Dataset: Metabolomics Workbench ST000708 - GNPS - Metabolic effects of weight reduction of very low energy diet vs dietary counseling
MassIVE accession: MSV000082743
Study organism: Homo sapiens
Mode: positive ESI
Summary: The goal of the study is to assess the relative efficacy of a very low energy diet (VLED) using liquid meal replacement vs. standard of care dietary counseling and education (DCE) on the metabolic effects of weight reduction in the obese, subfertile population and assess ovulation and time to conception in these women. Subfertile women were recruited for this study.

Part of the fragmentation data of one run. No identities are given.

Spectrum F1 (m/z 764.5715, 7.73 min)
{"mass_to_charge": [102.128, 579.531, 663.448, 764.565],
 "abundance": [12, 28, 1, 100]}

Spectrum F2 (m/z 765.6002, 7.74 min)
{"mass_to_charge": [102.128, 103.131, 579.529, 580.534, 664.454],
 "abundance": [32, 7, 13, 100, 6]}

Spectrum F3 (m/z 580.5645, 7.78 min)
{"mass_to_charge": [252.269, 253.253, 264.267, 282.284, 292.302, 517.472, 532.548, 544.543, 562.550],
 "abundance": [8, 5, 62, 8, 10, 6, 5, 10, 100]}

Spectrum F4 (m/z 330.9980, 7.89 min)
{"mass_to_charge": [91.056, 92.057, 98.985, 100.992, 105.000, 149.022, 150.028, 174.994, 176.988, 205.085, 206.091, 206.102, 226.917, 252.998, 254.995, 314.147, 331.001],
 "abundance": [18, 14, 91, 7, 4, 27, 20, 43, 35, 13, 5, 4, 7, 28, 23, 58, 100]}

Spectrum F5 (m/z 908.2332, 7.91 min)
{"mass_to_charge": [223.062, 267.000, 281.048, 297.081, 299.059, 341.014, 341.044, 355.068, 371.101, 415.037, 429.087, 445.118, 447.110, 503.091, 503.106, 519.136, 521.128, 908.233],
 "abundance": [1, 3, 6, 3, 2, 6, 1, 19, 19, 1, 11, 14, 1, 1, 1, 3, 2, 100]}

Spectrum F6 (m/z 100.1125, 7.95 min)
{"mass_to_charge": [55.057, 83.087, 100.113],
 "abundance": [100, 81, 97]}

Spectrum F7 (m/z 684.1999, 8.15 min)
{"mass_to_charge": [147.065, 207.032, 221.083, 266.998, 281.050, 295.103, 341.016, 355.069, 400.982, 429.087, 684.200],
 "abundance": [2, 3, 5, 3, 4, 1, 22, 12, 2, 31, 100]}

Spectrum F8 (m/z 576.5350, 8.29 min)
{"mass_to_charge": [102.129, 133.088, 165.085, 186.153, 233.181, 277.216, 403.236, 447.273, 559.377, 559.400, 574.683, 576.532],
 "abundance": [4, 3, 2, 1, 2, 5, 2, 2, 10, 2, 2, 100]}

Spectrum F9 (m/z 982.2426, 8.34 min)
{"mass_to_charge": [223.063, 266.999, 281.051, 297.079, 341.018, 355.068, 371.100, 415.034, 429.087, 445.115, 503.100, 519.129, 519.144, 595.142, 982.254],
 "abundance": [1, 2, 3, 2, 5, 17, 17, 1, 8, 12, 2, 1, 1, 1, 100]}

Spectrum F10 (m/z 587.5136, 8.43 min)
{"mass_to_charge": [59.063, 226.211, 413.265, 527.254, 552.490, 552.512, 570.399, 587.515],
 "abundance": [18, 1, 3, 2, 2, 5, 2, 100]}

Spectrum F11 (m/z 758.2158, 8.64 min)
{"mass_to_charge": [147.065, 207.032, 221.083, 266.998, 281.050, 295.102, 326.964, 341.016, 355.068, 415.034, 429.085, 503.104, 758.216],
 "abundance": [2, 2, 4, 1, 19, 1, 2, 9, 5, 5, 10, 14, 100]}

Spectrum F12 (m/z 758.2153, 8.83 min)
{"mass_to_charge": [147.066, 207.032, 221.084, 266.999, 281.049, 295.103, 326.966, 341.016, 355.068, 415.033, 429.087, 503.104, 758.213],
 "abundance": [2, 1, 3, 1, 13, 1, 1, 7, 4, 4, 7, 10, 100]}

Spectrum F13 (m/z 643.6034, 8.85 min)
{"mass_to_charge": [341.304, 342.306, 608.565, 626.575, 643.601],
 "abundance": [41, 49, 100, 7, 40]}

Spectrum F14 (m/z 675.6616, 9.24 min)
{"mass_to_charge": [360.351, 640.624, 658.635, 675.661],
 "abundance": [60, 100, 6, 22]}

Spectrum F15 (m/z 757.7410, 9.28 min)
{"mass_to_charge": [83.087, 100.113, 337.240, 338.243, 697.581, 757.739],
 "abundance": [2, 28, 7, 6, 20, 100]}

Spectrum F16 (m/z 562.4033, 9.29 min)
{"mass_to_charge": [88.113, 560.627, 562.409],
 "abundance": [52, 5, 100]}

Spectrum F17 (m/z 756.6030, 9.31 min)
{"mass_to_charge": [337.240, 397.284, 696.582, 756.604],
 "abundance": [21, 2, 37, 100]}

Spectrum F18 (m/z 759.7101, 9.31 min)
{"mass_to_charge": [55.058, 100.113, 101.115, 102.091, 102.128, 281.046, 337.242, 337.261, 340.236, 640.622, 696.576, 696.603, 697.588, 698.560, 698.607, 699.566, 699.591, 699.637],
 "abundance": [7, 71, 29, 39, 100, 10, 37, 18, 6, 56, 41, 6, 16, 9, 7, 9, 25, 7]}

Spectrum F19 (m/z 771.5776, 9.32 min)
{"mass_to_charge": [352.217, 431.276, 473.277, 491.299, 640.594, 640.628, 706.450, 711.559, 753.546, 753.577, 771.580],
 "abundance": [16, 20, 2, 4, 3, 17, 1, 36, 8, 4, 100]}

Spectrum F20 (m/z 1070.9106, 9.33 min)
{"mass_to_charge": [413.265, 680.616],
 "abundance": [84, 100]}

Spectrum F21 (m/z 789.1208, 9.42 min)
{"mass_to_charge": [483.658, 484.658, 485.661, 486.663, 611.874, 612.882, 613.864, 613.892, 789.114],
 "abundance": [3, 35, 21, 3, 2, 24, 2, 6, 100]}

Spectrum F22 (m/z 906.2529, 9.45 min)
{"mass_to_charge": [207.031, 221.083, 266.998, 281.050, 295.101, 341.017, 355.069, 400.983, 415.035, 429.086, 503.104, 889.228, 906.254],
 "abundance": [1, 3, 1, 4, 1, 5, 12, 1, 1, 18, 2, 1, 100]}

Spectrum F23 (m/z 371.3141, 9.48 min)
{"mass_to_charge": [59.064, 88.113, 101.062, 111.045, 129.053, 147.072, 222.985, 241.182, 250.970, 266.993, 270.162, 284.199, 294.219, 353.203, 354.343, 355.061, 355.080, 371.315],
 "abundance": [13, 11, 10, 13, 71, 16, 20, 9, 9, 12, 10, 10, 10, 8, 11, 10, 21, 100]}

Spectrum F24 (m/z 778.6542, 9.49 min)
{"mass_to_charge": [193.014, 221.047, 461.291, 473.327, 713.568, 725.603, 743.619, 761.619, 778.652],
 "abundance": [5, 20, 7, 27, 4, 10, 100, 8, 62]}

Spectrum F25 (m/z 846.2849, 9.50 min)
{"mass_to_charge": [147.065, 207.033, 221.050, 221.084, 281.051, 295.101, 355.074, 369.124, 443.143, 730.789, 744.616, 786.211, 786.682, 828.671, 829.270, 843.582, 846.287],
 "abundance": [2, 6, 1, 15, 5, 14, 2, 14, 4, 1, 1, 2, 4, 1, 3, 1, 100]}

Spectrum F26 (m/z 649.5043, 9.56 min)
{"mass_to_charge": [88.113, 562.400, 649.495],
 "abundance": [12, 100, 69]}

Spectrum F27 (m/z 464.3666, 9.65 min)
{"mass_to_charge": [74.098, 88.114, 223.063, 341.013, 342.012, 343.015, 429.093, 431.085, 447.115, 447.335, 464.370],
 "abundance": [81, 9, 5, 5, 4, 34, 5, 29, 42, 9, 100]}

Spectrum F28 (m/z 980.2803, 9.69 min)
{"mass_to_charge": [147.065, 207.031, 221.083, 281.050, 291.231, 295.102, 341.017, 355.069, 369.120, 415.035, 429.085, 503.105, 655.489, 963.247, 963.724, 980.273],
 "abundance": [1, 1, 3, 8, 1, 1, 4, 7, 1, 2, 13, 9, 2, 2, 16, 100]}

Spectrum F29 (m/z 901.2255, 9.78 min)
{"mass_to_charge": [595.760, 596.766, 597.776, 598.779, 611.870, 611.896, 612.885, 613.887, 737.445, 841.158, 901.230],
 "abundance": [5, 20, 12, 2, 1, 1, 19, 3, 1, 1, 100]}

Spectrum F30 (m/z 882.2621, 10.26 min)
{"mass_to_charge": [576.797, 577.807, 578.812, 579.821, 580.828, 581.828, 609.864, 610.871, 611.876, 612.879, 613.885, 882.263],
 "abundance": [1, 16, 16, 13, 8, 3, 9, 9, 6, 3, 1, 100]}

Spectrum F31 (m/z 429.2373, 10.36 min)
{"mass_to_charge": [88.114, 89.118, 102.128, 103.131, 248.910, 308.954, 341.017, 368.928, 368.951, 368.985, 369.020, 376.926, 383.320, 429.238],
 "abundance": [4, 2, 6, 3, 2, 7, 6, 3, 5, 6, 2, 1, 6, 100]}

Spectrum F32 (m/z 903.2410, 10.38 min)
{"mass_to_charge": [597.860, 598.863, 599.868, 613.886, 614.893],
 "abundance": [46, 100, 4, 24, 49]}

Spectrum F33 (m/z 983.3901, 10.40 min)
{"mass_to_charge": [100.112, 147.064, 221.086, 281.054, 341.024, 356.072, 357.066, 417.021, 429.095, 430.088, 431.084, 432.087, 503.104, 503.134, 505.109, 906.657, 966.760, 983.389],
 "abundance": [4, 3, 3, 7, 3, 3, 5, 4, 5, 5, 10, 3, 4, 4, 5, 5, 7, 100]}

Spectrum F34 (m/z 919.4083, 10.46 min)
{"mass_to_charge": [612.883, 613.887, 614.891, 615.898],
 "abundance": [13, 73, 100, 20]}

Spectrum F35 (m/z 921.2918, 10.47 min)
{"mass_to_charge": [613.889, 614.892, 615.896, 616.898, 918.369, 921.298],
 "abundance": [3, 11, 18, 16, 1, 100]}

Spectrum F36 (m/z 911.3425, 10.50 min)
{"mass_to_charge": [605.838, 606.844, 607.850, 608.856, 609.863, 610.869, 611.875, 612.878, 613.886],
 "abundance": [6, 82, 92, 100, 76, 59, 40, 25, 10]}

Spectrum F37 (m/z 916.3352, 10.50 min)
{"mass_to_charge": [610.868, 611.875, 612.882, 613.888, 614.892, 916.334],
 "abundance": [9, 62, 60, 29, 4, 100]}

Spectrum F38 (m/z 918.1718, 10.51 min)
{"mass_to_charge": [612.883, 613.888, 614.895],
 "abundance": [20, 100, 21]}

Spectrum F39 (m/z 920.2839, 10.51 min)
{"mass_to_charge": [613.889, 614.893, 615.895, 616.901],
 "abundance": [34, 84, 100, 5]}

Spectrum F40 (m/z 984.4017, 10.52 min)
{"mass_to_charge": [88.079, 88.112, 223.083, 283.048, 291.232, 429.077, 431.084, 433.076, 505.100, 924.312, 924.354, 926.334, 967.790, 984.400],
 "abundance": [1, 9, 1, 2, 1, 1, 2, 1, 1, 3, 1, 2, 3, 100]}

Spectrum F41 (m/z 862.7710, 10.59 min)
{"mass_to_charge": [537.482, 563.498, 565.521, 575.499, 577.518, 577.543, 589.519, 591.526, 603.537, 605.555, 743.626, 785.661, 785.691, 802.483, 827.694, 845.716, 845.760, 862.778],
 "abundance": [5, 24, 9, 6, 14, 3, 11, 20, 8, 5, 4, 2, 6, 2, 6, 5, 4, 100]}

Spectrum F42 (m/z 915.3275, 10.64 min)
{"mass_to_charge": [609.863, 610.871, 611.875, 612.884, 613.891, 915.328],
 "abundance": [3, 28, 31, 21, 5, 100]}

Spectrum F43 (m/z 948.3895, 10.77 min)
{"mass_to_charge": [611.876, 612.881, 613.887, 642.926, 643.931, 644.937, 645.946, 948.389],
 "abundance": [9, 10, 4, 2, 23, 18, 7, 100]}

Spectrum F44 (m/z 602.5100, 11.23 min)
{"mass_to_charge": [88.113, 602.509],
 "abundance": [85, 100]}

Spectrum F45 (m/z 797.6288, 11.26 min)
{"mass_to_charge": [309.207, 369.231, 369.348, 737.567],
 "abundance": [9, 13, 80, 100]}

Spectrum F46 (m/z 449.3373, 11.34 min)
{"mass_to_charge": [59.063, 388.969, 449.344],
 "abundance": [50, 3, 100]}

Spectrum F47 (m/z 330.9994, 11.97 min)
{"mass_to_charge": [88.113, 91.054, 98.985, 149.026, 150.031, 174.989, 176.988, 206.084, 210.988, 240.076, 248.964, 252.993, 254.994, 262.973, 270.945, 270.978, 271.944, 314.146],
 "abundance": [4, 14, 100, 32, 6, 18, 48, 5, 20, 23, 5, 33, 18, 5, 11, 6, 7, 34]}

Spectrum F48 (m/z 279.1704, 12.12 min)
{"mass_to_charge": [98.976, 149.023, 158.996, 159.033, 201.046, 219.054, 219.090],
 "abundance": [100, 30, 27, 70, 13, 17, 16]}

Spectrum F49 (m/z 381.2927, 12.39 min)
{"mass_to_charge": [88.115, 102.128, 103.130, 200.976, 260.957, 261.020, 279.097, 280.098, 298.947, 299.008, 320.928, 320.951, 321.008, 321.142, 339.197, 381.297],
 "abundance": [1, 5, 1, 3, 23, 1, 2, 4, 2, 2, 2, 4, 1, 3, 1, 100]}

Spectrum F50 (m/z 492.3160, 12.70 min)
{"mass_to_charge": [102.129, 307.107, 363.169, 419.233, 475.293, 492.323],
 "abundance": [100, 4, 10, 6, 12, 5]}

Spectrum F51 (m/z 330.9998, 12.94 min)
{"mass_to_charge": [91.055, 92.061, 98.985, 104.991, 149.024, 150.027, 174.990, 176.988, 206.090, 210.988, 226.922, 252.998, 254.994, 262.977, 271.045, 271.937, 314.148, 330.999],
 "abundance": [22, 8, 100, 10, 23, 18, 14, 42, 7, 15, 7, 41, 7, 8, 21, 8, 27, 100]}

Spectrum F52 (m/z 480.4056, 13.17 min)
{"mass_to_charge": [88.113, 89.116],
 "abundance": [100, 40]}

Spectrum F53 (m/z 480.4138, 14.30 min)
{"mass_to_charge": [88.113, 89.116],
 "abundance": [100, 37]}

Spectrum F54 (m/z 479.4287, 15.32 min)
{"mass_to_charge": [88.113, 89.117],
 "abundance": [100, 23]}

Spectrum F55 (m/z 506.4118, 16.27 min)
{"mass_to_charge": [88.113, 102.128, 116.143, 506.410],
 "abundance": [31, 5, 100, 21]}

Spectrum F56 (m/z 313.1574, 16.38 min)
{"mass_to_charge": [91.055, 105.030, 149.023, 205.084, 239.070, 269.034],
 "abundance": [77, 5, 100, 26, 4, 10]}

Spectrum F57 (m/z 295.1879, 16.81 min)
{"mass_to_charge": [114.952, 126.106, 132.959, 155.117, 161.096, 162.100, 175.003, 193.119, 199.032, 204.107, 221.116, 222.120, 234.903, 235.058, 235.170, 239.131, 278.186, 295.189],
 "abundance": [11, 7, 7, 6, 12, 12, 9, 12, 7, 14, 31, 13, 7, 22, 23, 14, 12, 100]}

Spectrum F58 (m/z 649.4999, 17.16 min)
{"mass_to_charge": [88.113, 562.400, 649.498],
 "abundance": [15, 100, 41]}

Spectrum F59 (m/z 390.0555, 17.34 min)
{"mass_to_charge": [222.964, 263.017, 264.016, 271.947, 284.899, 294.924, 304.969, 312.926, 329.893, 329.923, 329.994, 330.023, 330.039, 346.024, 355.063, 355.081, 355.279, 373.301],
 "abundance": [25, 17, 29, 45, 16, 37, 100, 13, 46, 26, 32, 26, 13, 60, 18, 13, 81, 18]}

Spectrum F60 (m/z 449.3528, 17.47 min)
{"mass_to_charge": [59.063],
 "abundance": [100]}

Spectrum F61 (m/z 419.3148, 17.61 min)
{"mass_to_charge": [57.074, 71.088, 85.104, 127.150, 149.023, 167.033, 256.966, 257.004, 275.161, 293.176, 298.950, 314.962, 338.966, 340.935, 358.951, 359.035, 384.318, 419.314],
 "abundance": [5, 13, 5, 10, 85, 6, 4, 5, 13, 4, 38, 11, 5, 4, 8, 9, 7, 100]}

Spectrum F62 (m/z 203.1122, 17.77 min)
{"mass_to_charge": [82.999, 101.009, 101.951, 102.091, 111.004, 143.017, 143.055, 161.968, 162.008, 203.110],
 "abundance": [100, 64, 13, 4, 4, 12, 76, 7, 4, 24]}

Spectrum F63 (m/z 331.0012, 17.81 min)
{"mass_to_charge": [91.055, 92.059, 98.985, 121.031, 149.021, 150.027, 174.990, 176.988, 198.898, 206.093, 210.986, 248.981, 252.992, 254.992, 270.971, 286.998, 314.149, 331.001],
 "abundance": [23, 14, 91, 8, 34, 27, 25, 41, 9, 17, 13, 7, 31, 27, 13, 10, 44, 100]}

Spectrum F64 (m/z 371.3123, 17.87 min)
{"mass_to_charge": [55.056, 59.063, 71.087, 88.114, 101.058, 111.046, 129.056, 147.063, 241.177, 259.189, 266.995, 312.192, 353.275, 354.337, 354.366, 355.057, 355.075],
 "abundance": [5, 25, 8, 14, 21, 56, 100, 12, 36, 27, 34, 12, 12, 4, 4, 4, 8]}

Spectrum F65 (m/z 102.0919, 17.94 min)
{"mass_to_charge": [60.048, 60.084, 102.093],
 "abundance": [100, 13, 68]}

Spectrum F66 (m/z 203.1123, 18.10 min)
{"mass_to_charge": [60.048, 82.999, 101.009, 102.092, 111.006, 125.027, 142.978, 143.019, 143.055, 203.114],
 "abundance": [5, 100, 56, 8, 9, 6, 6, 15, 56, 10]}

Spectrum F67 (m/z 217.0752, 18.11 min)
{"mass_to_charge": [54.989, 98.977, 114.917, 155.074, 156.983, 157.018, 158.013, 174.937],
 "abundance": [11, 100, 15, 7, 6, 39, 5, 4]}

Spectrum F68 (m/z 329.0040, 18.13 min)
{"mass_to_charge": [80.977, 98.985, 174.991, 176.986, 176.998, 251.003, 252.995, 329.005],
 "abundance": [6, 100, 36, 21, 6, 31, 42, 82]}

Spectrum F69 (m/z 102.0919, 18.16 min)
{"mass_to_charge": [60.047, 60.084, 102.092],
 "abundance": [100, 10, 70]}

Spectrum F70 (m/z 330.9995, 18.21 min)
{"mass_to_charge": [80.976, 91.054, 92.056, 98.985, 149.027, 150.028, 174.992, 176.987, 198.973, 205.084, 212.911, 228.903, 252.863, 252.996, 254.999, 312.921, 314.148, 331.002],
 "abundance": [7, 21, 20, 100, 27, 11, 22, 24, 11, 24, 7, 15, 8, 47, 21, 7, 29, 78]}

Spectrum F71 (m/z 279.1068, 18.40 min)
{"mass_to_charge": [98.977, 149.023, 158.996, 159.032, 201.046, 219.053, 219.090],
 "abundance": [100, 10, 17, 67, 9, 17, 15]}

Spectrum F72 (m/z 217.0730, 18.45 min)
{"mass_to_charge": [54.988, 98.976, 114.918, 156.929, 157.016, 158.014],
 "abundance": [8, 100, 11, 5, 34, 5]}

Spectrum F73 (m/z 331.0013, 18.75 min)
{"mass_to_charge": [91.055, 92.060, 98.985, 149.026, 150.024, 174.992, 176.992, 186.893, 206.090, 228.894, 252.998, 254.994, 270.908, 270.976, 312.920, 314.139, 314.160, 331.001],
 "abundance": [26, 16, 100, 10, 9, 15, 51, 8, 7, 9, 23, 24, 9, 12, 21, 11, 25, 40]}
